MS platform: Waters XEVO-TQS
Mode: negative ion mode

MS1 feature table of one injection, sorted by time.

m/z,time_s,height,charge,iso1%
216.642,625,2.1e6,-,-
268.690,625,2.0e6,-,-
212.545,625,2.0e6,-,-
312.542,627,3.0e6,-,-
269.266,627,2.6e6,-,-
268.818,627,2.5e6,-,-
124.195,627,2.5e6,-,-
280.917,627,2.4e6,-,-
576.276,627,2.3e6,-,-
76.945,630,2.8e6,-,-
326.818,630,2.7e6,-,-
297.626,630,2.4e6,-,-
227.270,630,2.2e6,-,-
241.034,630,1.9e6,-,-
216.899,630,1.6e6,-,-
227.334,632,2.3e6,-,-
179.703,632,2.2e6,-,-
119.201,632,2.1e6,-,-
281.430,632,2.0e6,-,-
266.897,632,1.8e6,-,-
179.511,635,3.3e6,-,-
267.154,635,2.5e6,-,-
326.690,635,2.5e6,-,-
312.670,635,2.3e6,-,-
269.330,635,2.1e6,-,-
223.813,635,2.0e6,-,-
421.176,635,1.9e6,-,-
178.422,635,1.8e6,-,-
327.266,638,3.1e6,-,-
313.182,638,2.9e6,-,-
281.173,638,2.6e6,-,-
179.767,638,2.5e6,-,-
76.881,638,2.4e6,-,-
632.348,638,2.2e6,-,-
285.079,638,2.0e6,-,-
76.497,638,1.4e6,-,-
451.966,640,2.8e6,-,-
227.014,640,2.6e6,-,-
281.301,640,2.5e6,-,-
172.724,640,2.4e6,-,-
451.902,640,2.3e6,-,-
224.005,640,1.7e6,-,-
451.774,643,2.5e6,-,-
146.731,643,2.4e6,-,-
146.987,643,2.3e6,-,-
227.206,643,2.0e6,-,-
452.158,643,2.0e6,-,-
422.264,643,1.7e6,-,-
223.685,643,1.6e6,-,-
252.685,643,1.3e6,-,-
339.877,646,4.1e6,-,-
180.279,646,2.9e6,-,-
341.285,646,2.8e6,-,-
140.585,646,2.1e6,-,-
285.207,646,2.0e6,-,-
119.265,646,1.7e6,-,-
264.785,646,1.7e6,-,-
452.030,648,3.0e6,-,-
212.801,648,2.9e6,-,-
269.394,648,2.2e6,-,-
118.689,648,1.8e6,-,-
576.212,651,1.6e6,-,-
326.882,654,3.0e6,-,-
281.045,654,2.9e6,-,-
77.073,654,2.1e6,-,-
327.330,654,2.0e6,-,-
266.705,654,1.8e6,-,-
241.098,654,1.6e6,-,-
212.609,654,1.6e6,-,-
312.478,656,4.1e6,-,-
114.336,656,3.1e6,-,-
313.054,656,2.5e6,-,-
451.710,656,2.4e6,-,-
298.266,656,2.4e6,-,-
179.959,656,2.3e6,-,-
341.349,656,2.1e6,-,-
480.195,656,2.0e6,-,-
268.690,656,1.6e6,-,-
326.305,659,6.6e6,-,-
327.394,659,3.7e6,-,-
266.897,659,2.3e6,-,-
480.131,659,2.0e6,-,-
478.659,661,6.3e6,-,-
479.235,661,4.0e6,-,-
478.915,661,3.8e6,-,-
326.626,661,3.6e6,-,-
451.646,661,3.0e6,-,-
269.010,661,2.9e6,-,-
297.882,661,2.2e6,-,-
311.518,664,1.1e7,-,-
296.858,664,9.1e6,-,-
420.663,664,2.6e6,-,-
179.895,664,2.3e6,-,-
269.458,664,2.0e6,-,-
256.718,664,2.0e6,-,-
77.201,664,1.7e6,-,-
241.354,664,1.6e6,-,-
125.476,667,2.6e6,-,-
226.950,667,2.3e6,-,-
180.023,667,2.2e6,-,-
216.771,667,1.9e6,-,-
296.666,669,8.4e6,-,-
269.138,669,2.8e6,-,-
253.261,669,1.9e6,-,-
340.837,669,1.8e6,-,-
241.290,669,1.8e6,-,-
280.981,672,3.7e6,-,-
205.695,672,3.4e6,-,-
312.990,672,3.0e6,-,-
420.727,672,3.0e6,-,-
284.694,672,2.6e6,-,-
216.963,672,2.5e6,-,-
266.961,672,2.4e6,-,-
421.304,672,2.1e6,-,-
212.993,672,2.0e6,-,-
227.270,672,1.8e6,-,-
297.754,672,1.7e6,-,-
326.113,675,6.5e6,-,-
340.197,675,4.2e6,-,-
312.606,675,3.3e6,-,-
267.089,675,3.1e6,-,-
118.817,675,2.8e6,-,-
253.069,675,2.1e6,-,-
452.350,675,2.1e6,-,-
223.685,675,2.0e6,-,-
206.079,675,1.9e6,-,-
269.202,675,1.9e6,-,-
281.365,675,1.8e6,-,-
478.339,677,9.7e6,-,-
312.094,677,7.5e6,-,-
479.491,677,4.0e6,-,-
296.474,677,3.1e6,-,-
241.226,677,2.0e6,-,-
216.642,677,2.0e6,-,-
298.266,677,1.9e6,-,-
282.518,677,1.9e6,-,-
421.880,677,1.5e6,-,-
296.538,680,5.1e6,-,-
326.946,680,3.3e6,-,-
479.619,680,3.3e6,-,-
327.138,680,3.1e6,-,-
268.882,680,3.1e6,-,-
420.855,680,2.8e6,-,-
313.310,680,2.7e6,-,-
297.626,680,2.2e6,-,-
632.476,680,1.9e6,-,-
341.029,680,1.9e6,-,-
227.334,680,1.6e6,-,-
479.171,682,4.1e6,-,-
327.074,682,4.1e6,-,-
451.518,682,3.7e6,-,-
313.246,682,3.4e6,-,-
280.917,682,3.2e6,-,-
281.237,682,3.0e6,-,-
215.042,682,2.8e6,-,-
452.222,682,2.3e6,-,-
266.641,682,2.1e6,-,-
118.689,682,2.0e6,-,-
338.597,685,1.0e7,-,-
297.370,685,8.1e6,-,-
312.670,685,3.0e6,-,-
632.220,685,3.0e6,-,-
326.754,685,2.6e6,-,-
327.458,685,1.5e6,-,-
297.306,688,7.9e6,-,-
451.582,688,4.1e6,-,-
478.851,688,3.9e6,-,-
479.299,688,3.8e6,-,-
267.154,688,2.3e6,-,-
298.330,688,2.2e6,-,-
227.078,690,3.2e6,-,-
420.983,690,2.5e6,-,-
95.256,690,2.3e6,-,-
326.241,693,6.9e6,-,-
311.646,693,6.3e6,-,-
450.942,693,5.2e6,-,-
479.683,693,3.3e6,-,-
269.074,693,2.8e6,-,-
227.014,693,2.6e6,-,-
118.753,693,2.2e6,-,-
226.822,693,2.0e6,-,-
325.729,696,5.8e6,-,-
298.138,696,2.4e6,-,-
420.791,696,2.2e6,-,-
227.270,696,2.0e6,-,-
269.330,696,1.9e6,-,-
422.392,696,1.7e6,-,-
479.107,698,5.5e6,-,-
76.945,698,2.7e6,-,-
341.093,698,2.3e6,-,-
452.158,698,1.9e6,-,-
214.978,701,2.1e6,-,-
173.044,701,1.7e6,-,-
146.859,704,3.2e6,-,-
285.079,704,2.0e6,-,-
312.734,706,3.7e6,-,-
284.630,706,3.6e6,-,-
312.926,706,2.2e6,-,-
281.430,706,2.0e6,-,-
285.015,706,2.0e6,-,-
325.921,709,6.8e6,-,-
226.886,709,2.6e6,-,-
420.919,709,2.5e6,-,-
421.111,709,2.4e6,-,-
269.138,709,2.4e6,-,-
179.511,711,2.9e6,-,-
298.394,711,2.8e6,-,-
341.157,711,2.7e6,-,-
179.959,711,2.4e6,-,-
203.646,711,2.4e6,-,-
146.667,711,2.1e6,-,-
339.621,714,5.5e6,-,-
340.389,714,4.3e6,-,-
339.813,714,4.0e6,-,-
340.453,714,2.9e6,-,-
227.142,714,2.7e6,-,-
297.946,714,2.7e6,-,-
146.603,714,2.6e6,-,-
253.261,714,2.3e6,-,-
252.877,714,2.2e6,-,-
77.137,714,2.1e6,-,-
285.143,714,2.0e6,-,-
210.176,714,1.7e6,-,-
311.774,717,6.4e6,-,-
340.261,717,3.9e6,-,-
298.074,717,2.7e6,-,-
340.645,717,2.6e6,-,-
209.984,717,2.5e6,-,-
421.304,717,2.0e6,-,-
420.791,717,1.9e6,-,-
326.049,719,6.3e6,-,-
326.498,719,3.9e6,-,-
312.542,719,3.4e6,-,-
340.517,719,3.3e6,-,-
312.798,719,3.2e6,-,-
180.087,719,2.7e6,-,-
227.206,719,2.4e6,-,-
451.006,722,5.9e6,-,-
479.427,722,3.9e6,-,-
203.966,722,2.2e6,-,-
341.349,722,2.0e6,-,-
281.109,725,3.3e6,-,-
327.330,725,3.2e6,-,-
327.010,725,2.9e6,-,-
225.861,725,2.7e6,-,-
212.993,725,2.6e6,-,-
266.641,725,1.9e6,-,-
221.956,725,1.9e6,-,-
325.857,727,6.2e6,-,-
478.787,727,4.1e6,-,-
61.451,727,3.0e6,-,-
223.813,727,3.0e6,-,-
268.754,727,2.9e6,-,-
223.493,727,2.9e6,-,-
172.788,727,2.2e6,-,-
223.429,727,2.1e6,-,-
326.626,727,1.9e6,-,-
451.070,730,5.8e6,-,-
313.182,730,3.2e6,-,-
281.173,730,2.7e6,-,-
157.039,730,2.3e6,-,-
422.200,730,2.1e6,-,-
296.986,733,1.1e7,-,-
146.795,733,3.3e6,-,-
479.555,733,2.7e6,-,-
212.801,733,2.5e6,-,-
240.970,733,2.5e6,-,-
178.422,733,2.2e6,-,-
324.513,735,8.3e6,-,-
205.759,735,3.0e6,-,-
340.773,735,2.5e6,-,-
252.941,735,2.3e6,-,-
214.530,735,2.1e6,-,-
341.285,735,1.9e6,-,-
326.561,738,3.4e6,-,-
327.266,738,3.3e6,-,-
206.079,738,2.9e6,-,-
269.202,738,2.7e6,-,-
280.853,738,2.6e6,-,-
280.917,738,2.5e6,-,-
150.445,738,2.4e6,-,-
420.983,738,2.2e6,-,-
336.932,738,2.1e6,-,-
179.767,738,2.1e6,-,-
223.621,738,1.5e6,-,-
479.363,740,5.4e6,-,-
268.946,740,3.8e6,-,-
268.882,740,2.6e6,-,-
269.010,740,2.1e6,-,-
313.118,740,2.1e6,-,-
282.518,740,2.1e6,-,-
340.901,740,2.0e6,-,-
179.639,740,1.9e6,-,-
296.730,743,7.6e6,-,-
324.449,743,3.2e6,-,-
420.919,743,1.6e6,-,-
297.562,746,3.4e6,-,-
146.923,746,3.2e6,-,-
269.074,746,2.6e6,-,-
340.965,746,2.5e6,-,-
127.973,746,1.7e6,-,-
339.685,748,4.6e6,-,-
340.005,748,3.9e6,-,-
147.115,748,2.7e6,-,-
327.202,748,2.6e6,-,-
126.244,748,2.4e6,-,-
313.374,748,2.1e6,-,-
118.881,748,2.1e6,-,-
267.089,748,1.7e6,-,-
341.349,748,1.7e6,-,-
223.557,751,2.3e6,-,-
119.009,751,1.8e6,-,-
477.635,756,3.6e6,-,-
296.474,756,3.0e6,-,-
151.405,756,2.8e6,-,-
299.098,756,2.5e6,-,-
284.758,756,2.1e6,-,-
297.946,756,1.9e6,-,-
312.670,762,3.3e6,-,-
313.054,762,2.2e6,-,-
313.310,762,2.2e6,-,-
158.896,762,1.8e6,-,-
180.151,764,3.4e6,-,-
203.646,764,3.1e6,-,-
179.959,764,2.6e6,-,-
124.259,764,2.3e6,-,-
327.394,764,2.3e6,-,-
227.014,764,2.0e6,-,-
340.709,764,1.6e6,-,-
256.590,767,3.2e6,-,-
327.010,767,3.0e6,-,-
312.606,767,2.3e6,-,-
266.961,767,2.3e6,-,-
172.724,767,1.7e6,-,-
227.398,767,1.4e6,-,-
179.703,769,1.5e6,-,-
156.783,772,2.5e6,-,-
221.828,772,1.9e6,-,-
421.047,772,1.5e6,-,-
179.895,775,3.5e6,-,-
227.334,775,1.7e6,-,-
223.813,777,2.9e6,-,-
284.694,777,2.5e6,-,-
223.749,780,2.8e6,-,-
206.015,780,2.5e6,-,-
140.457,780,2.3e6,-,-
225.733,780,2.2e6,-,-
157.039,780,2.0e6,-,-
312.542,783,2.9e6,-,-
312.862,783,2.8e6,-,-
205.439,783,2.5e6,-,-
179.831,788,2.3e6,-,-
422.072,788,1.9e6,-,-
147.051,791,3.3e6,-,-
147.179,791,2.6e6,-,-
179.703,791,2.0e6,-,-
178.422,791,1.8e6,-,-
146.667,793,3.0e6,-,-
269.074,793,2.4e6,-,-
221.508,793,2.2e6,-,-
146.603,793,2.2e6,-,-
223.429,793,2.1e6,-,-
327.010,796,3.6e6,-,-
298.522,796,3.0e6,-,-
282.518,796,1.9e6,-,-
299.098,798,2.7e6,-,-
298.842,798,2.4e6,-,-
337.060,798,1.9e6,-,-
280.789,798,1.5e6,-,-
479.555,801,2.9e6,-,-
253.326,801,2.5e6,-,-
180.023,801,2.4e6,-,-
266.769,801,2.3e6,-,-
327.266,801,2.3e6,-,-
180.087,804,2.8e6,-,-
268.882,804,2.3e6,-,-
324.449,804,2.2e6,-,-
381.231,804,1.7e6,-,-
312.734,806,3.2e6,-,-
298.266,806,2.0e6,-,-
312.606,806,2.0e6,-,-
174.773,809,2.8e6,-,-
299.290,809,2.6e6,-,-
192.827,809,2.2e6,-,-
326.946,809,1.9e6,-,-
313.246,812,2.8e6,-,-
281.173,812,2.7e6,-,-
312.478,812,2.7e6,-,-
201.022,812,2.6e6,-,-
281.237,812,2.3e6,-,-
479.619,812,2.0e6,-,-
174.965,814,2.6e6,-,-
216.322,814,2.5e6,-,-
268.690,814,2.2e6,-,-
253.197,814,2.1e6,-,-
217.795,814,2.0e6,-,-
156.847,814,2.0e6,-,-
192.955,814,1.8e6,-,-
326.754,817,2.5e6,-,-
174.709,817,2.4e6,-,-
